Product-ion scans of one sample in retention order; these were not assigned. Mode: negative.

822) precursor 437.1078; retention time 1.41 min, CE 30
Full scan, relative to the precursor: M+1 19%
strong (>30%): 165.019 109.028 216.990

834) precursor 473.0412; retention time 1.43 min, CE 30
strong (>30%): 191.057 179.034 375.073 165.015
medium (5-30%): 135.045 278.011 263.087

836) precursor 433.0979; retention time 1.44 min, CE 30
strong (>30%): 168.006 433.096 125.025

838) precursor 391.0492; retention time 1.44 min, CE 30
strong (>30%): 216.990 135.044 129.191

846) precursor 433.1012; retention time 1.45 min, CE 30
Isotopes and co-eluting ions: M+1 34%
strong (>30%): 168.006 433.096

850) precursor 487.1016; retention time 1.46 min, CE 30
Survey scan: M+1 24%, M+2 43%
strong (>30%): 289.072

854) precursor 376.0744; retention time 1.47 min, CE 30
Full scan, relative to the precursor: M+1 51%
strong (>30%): 158.029 202.021 201.015

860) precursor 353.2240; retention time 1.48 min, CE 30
strong (>30%): 191.056 135.045 179.035
medium (5-30%): 134.037
weak (<5%): 127.040 161.024

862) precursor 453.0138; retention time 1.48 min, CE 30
strong (>30%): 200.966

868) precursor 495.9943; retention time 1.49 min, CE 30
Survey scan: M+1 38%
strong (>30%): 126.701

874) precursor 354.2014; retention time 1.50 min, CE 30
strong (>30%): 191.056 192.060 135.045 136.048 180.038 179.035
medium (5-30%): 134.037 173.047 127.040
weak (<5%): 111.045

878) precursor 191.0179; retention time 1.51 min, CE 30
strong (>30%): 172.591

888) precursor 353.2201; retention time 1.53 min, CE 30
strong (>30%): 191.056 135.045 179.035
medium (5-30%): 134.037
weak (<5%): 161.024 135.115 127.039 191.134

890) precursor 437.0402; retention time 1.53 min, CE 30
strong (>30%): 165.018 275.009 109.030

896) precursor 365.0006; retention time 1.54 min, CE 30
strong (>30%): 153.019 210.991 120.997 108.021 119.050

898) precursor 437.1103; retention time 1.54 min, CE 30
strong (>30%): 165.020 216.990 109.030 137.024
medium (5-30%): 170.962

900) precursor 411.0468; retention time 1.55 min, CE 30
strong (>30%): 201.016 375.069 179.033 191.055

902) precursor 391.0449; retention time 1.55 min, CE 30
strong (>30%): 216.990

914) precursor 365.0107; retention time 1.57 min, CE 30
strong (>30%): 153.019 120.995 210.992 109.028
medium (5-30%): 108.021 227.068

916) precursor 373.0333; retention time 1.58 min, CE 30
strong (>30%): 149.062

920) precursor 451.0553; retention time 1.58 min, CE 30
strong (>30%): 289.072 245.081
medium (5-30%): 203.073 179.035 205.050 125.024 165.020 109.028 137.024 149.022 191.056 151.041 227.072 167.036
weak (<5%): 221.079 175.043

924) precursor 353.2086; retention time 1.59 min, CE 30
strong (>30%): 191.056 135.045 179.035
medium (5-30%): 134.037 191.139
weak (<5%): 173.045 161.024 127.039

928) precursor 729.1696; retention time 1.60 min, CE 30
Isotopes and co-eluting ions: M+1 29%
strong (>30%): 375.069
medium (5-30%): 376.356

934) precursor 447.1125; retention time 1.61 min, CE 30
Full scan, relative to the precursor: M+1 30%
strong (>30%): 153.019
medium (5-30%): 152.009 269.415

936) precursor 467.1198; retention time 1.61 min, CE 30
strong (>30%): 137.021

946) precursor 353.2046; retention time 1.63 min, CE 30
strong (>30%): 191.056 135.045 179.035
medium (5-30%): 134.037
weak (<5%): 127.040 161.024

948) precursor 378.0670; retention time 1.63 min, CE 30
strong (>30%): 153.018

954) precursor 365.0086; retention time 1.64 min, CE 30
strong (>30%): 120.997 109.029 153.019 210.991

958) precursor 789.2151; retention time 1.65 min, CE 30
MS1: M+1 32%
strong (>30%): 627.154 517.123 285.041 789.213 609.143

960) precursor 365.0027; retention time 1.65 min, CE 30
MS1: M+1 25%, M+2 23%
strong (>30%): 120.996 153.018
medium (5-30%): 210.993

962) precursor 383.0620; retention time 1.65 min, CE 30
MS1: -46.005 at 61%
strong (>30%): 153.020 149.061

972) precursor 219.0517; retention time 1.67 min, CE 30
strong (>30%): 111.011

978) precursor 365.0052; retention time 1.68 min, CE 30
strong (>30%): 153.019 119.050 210.993 120.998 109.030

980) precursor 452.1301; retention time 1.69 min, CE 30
strong (>30%): 290.075

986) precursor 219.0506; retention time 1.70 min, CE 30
strong (>30%): 111.009

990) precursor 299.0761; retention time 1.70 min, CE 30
strong (>30%): 137.023

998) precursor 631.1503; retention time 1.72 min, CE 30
strong (>30%): 153.019 315.074

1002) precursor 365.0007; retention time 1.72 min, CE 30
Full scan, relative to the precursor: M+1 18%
strong (>30%): 153.018 120.995 119.049
medium (5-30%): 231.071

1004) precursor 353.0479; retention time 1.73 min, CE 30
strong (>30%): 191.056 135.045 153.020
medium (5-30%): 179.035 134.036

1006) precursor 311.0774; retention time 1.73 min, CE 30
strong (>30%): 173.045

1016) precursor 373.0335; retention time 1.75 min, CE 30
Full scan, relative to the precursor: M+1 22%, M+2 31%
strong (>30%): 149.060

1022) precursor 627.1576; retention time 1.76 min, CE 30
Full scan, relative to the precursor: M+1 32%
strong (>30%): 173.046 311.076
medium (5-30%): 137.025 190.511

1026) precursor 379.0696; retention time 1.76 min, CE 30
strong (>30%): 173.046

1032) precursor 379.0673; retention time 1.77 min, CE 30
strong (>30%): 173.046

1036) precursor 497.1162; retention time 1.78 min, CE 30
strong (>30%): 289.071
medium (5-30%): 341.089 137.024 239.057 245.081 209.046 179.036 451.124 299.077 281.067

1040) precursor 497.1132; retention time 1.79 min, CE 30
strong (>30%): 289.072 341.088
medium (5-30%): 245.083 239.056 179.034 137.024 209.043 299.077 451.122 203.072 109.030

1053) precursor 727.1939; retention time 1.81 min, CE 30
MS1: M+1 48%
strong (>30%): 175.024 199.024

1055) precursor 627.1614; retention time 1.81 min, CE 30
strong (>30%): 173.046
medium (5-30%): 311.078 137.026

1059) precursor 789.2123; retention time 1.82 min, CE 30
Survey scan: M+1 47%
strong (>30%): 285.041 789.215 517.119 627.159

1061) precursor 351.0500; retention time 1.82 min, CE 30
strong (>30%): 153.019

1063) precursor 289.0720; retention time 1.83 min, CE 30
strong (>30%): 109.029

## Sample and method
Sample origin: Ipomoea batatas
Instrument: Shimadzu LCMS-9030
This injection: extract: 80% methanol; material: leaves; strain: Bellevue; method: reversed-phase C18, negative mode, Shimadzu LCMS-9030 qTOF; chromatography: Reversed phase; Shim pack Velox C18 (100 x 2.1 mm, 2.7 um)
Data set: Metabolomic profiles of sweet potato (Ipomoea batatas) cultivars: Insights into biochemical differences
